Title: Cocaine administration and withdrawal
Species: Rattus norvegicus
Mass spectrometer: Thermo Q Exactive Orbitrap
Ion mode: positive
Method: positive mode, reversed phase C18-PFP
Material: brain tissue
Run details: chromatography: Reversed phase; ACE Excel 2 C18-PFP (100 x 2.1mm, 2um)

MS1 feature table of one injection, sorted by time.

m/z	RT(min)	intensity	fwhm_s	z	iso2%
819.5	4.50	7.1e4	3	1	-
770.3	4.50	6.9e4	3	-	-
699.3	4.50	6.7e4	3	1	-
525.0	4.50	6.3e4	2	1	-
876.9	4.50	5.3e4	3	-	-
887.2	4.50	4.7e4	2	-	-
870.5	4.50	4.1e4	2	-	-
876.1	4.50	4.1e4	4	-	-
940.1	4.50	3.8e4	3	-	-
850.6	4.50	3.8e4	3	-	-
758.4	4.50	3.5e4	6	-	-
958.6	4.50	3.5e4	3	-	-
921.1	4.50	3.5e4	3	-	-
708.2	4.50	3.4e4	2	-	-
757.1	4.50	3.3e4	2	-	-
364.5	4.50	3.2e4	5	-	-
852.5	4.50	3.0e4	4	-	-
529.0	4.51	1.2e5	2	1	-
247.1	4.51	8.8e4	2	-	-
808.8	4.51	7.5e4	3	-	-
818.5	4.51	7.4e4	2	-	-
805.5	4.51	6.5e4	3	1	-
883.9	4.51	5.3e4	2	-	-
888.4	4.51	5.2e4	2	-	-
516.3	4.51	4.4e4	2	-	-
464.4	4.51	4.2e4	3	-	-
912.0	4.51	3.8e4	3	-	-
702.5	4.51	3.7e4	2	1	-
817.3	4.51	3.7e4	4	-	-
891.9	4.51	3.1e4	6	-	-
465.5	4.52	8.6e4	3	-	-
255.3	4.52	8.4e4	2	-	-
449.5	4.52	7.5e4	2	-	-
258.0	4.52	5.9e4	2	-	-
450.5	4.52	4.3e4	2	1	-
701.3	4.52	3.9e4	2	-	-
842.1	4.52	3.6e4	5	-	-
715.6	4.52	3.1e4	2	-	-
830.6	4.52	1.3e5	2	1	-
714.0	4.52	1.2e5	2	1	-
535.6	4.52	5.5e4	3	1	-
268.3	4.52	4.7e4	7	-	-
862.0	4.52	3.4e4	3	-	-
842.7	4.52	3.1e4	3	-	-
522.7	4.52	3.0e4	2	-	-
210.2	4.53	1.3e5	2	-	-
208.2	4.53	1.3e5	2	-	-
728.6	4.53	6.6e4	2	1	26
231.2	4.53	6.4e4	2	-	-
552.3	4.53	5.5e4	2	-	-
207.0	4.53	4.8e4	4	-	-
531.5	4.53	4.5e4	2	-	-
329.6	4.53	3.5e4	4	-	-
553.5	4.54	5.5e4	3	1	-
542.4	4.54	5.3e4	2	-	-
538.1	4.54	4.7e4	2	-	-
558.8	4.54	4.4e4	2	-	-
533.8	4.54	4.1e4	2	-	-
490.1	4.54	3.9e4	3	1	-
795.3	4.54	6.4e4	1	-	-
557.6	4.54	5.5e4	2	-	-
544.8	4.54	5.0e4	2	-	-
549.2	4.55	7.5e4	2	-	-
558.4	4.55	3.3e4	2	-	-
786.9	4.55	3.1e4	2	-	-
155.1	4.56	4.9e4	67	-	-
330.9	4.56	1.1e5	3	-	-
575.4	4.56	7.7e4	2	1	-
568.9	4.56	7.7e4	2	1	-
314.2	4.56	5.4e4	2	-	-
564.7	4.56	5.3e4	2	1	-
332.0	4.56	5.2e4	2	-	-
571.2	4.56	5.0e4	3	1	-
315.2	4.56	3.8e4	3	-	-
757.7	4.56	3.5e4	1	-	-
584.1	4.57	1.4e5	2	1	-
772.8	4.57	4.9e4	2	-	-
591.0	4.57	4.4e4	3	1	-
566.9	4.57	3.8e4	3	-	-
895.4	4.58	6.9e4	3	1	-
586.5	4.58	6.4e4	2	1	-
206.3	4.58	4.9e4	5	-	-
261.2	4.58	4.2e4	3	-	-
897.1	4.58	3.8e4	3	1	-
902.5	4.58	3.2e4	3	-	-
192.2	4.59	1.1e5	2	-	-
590.6	4.59	5.7e4	3	1	-
95.4	4.59	5.6e4	3	-	-
597.4	4.59	5.5e4	3	1	-
889.6	4.59	5.4e4	3	-	-
822.0	4.59	4.7e4	2	1	-
577.8	4.59	3.8e4	2	1	-
479.5	4.59	3.3e4	2	-	-
336.2	4.59	3.1e4	3	-	-
606.2	4.59	1.4e5	2	1	-
601.7	4.59	6.7e4	2	1	-
488.5	4.59	4.5e4	2	-	-
582.1	4.59	3.9e4	3	-	-
593.4	4.59	3.8e4	2	-	-
588.9	4.59	3.7e4	2	-	-
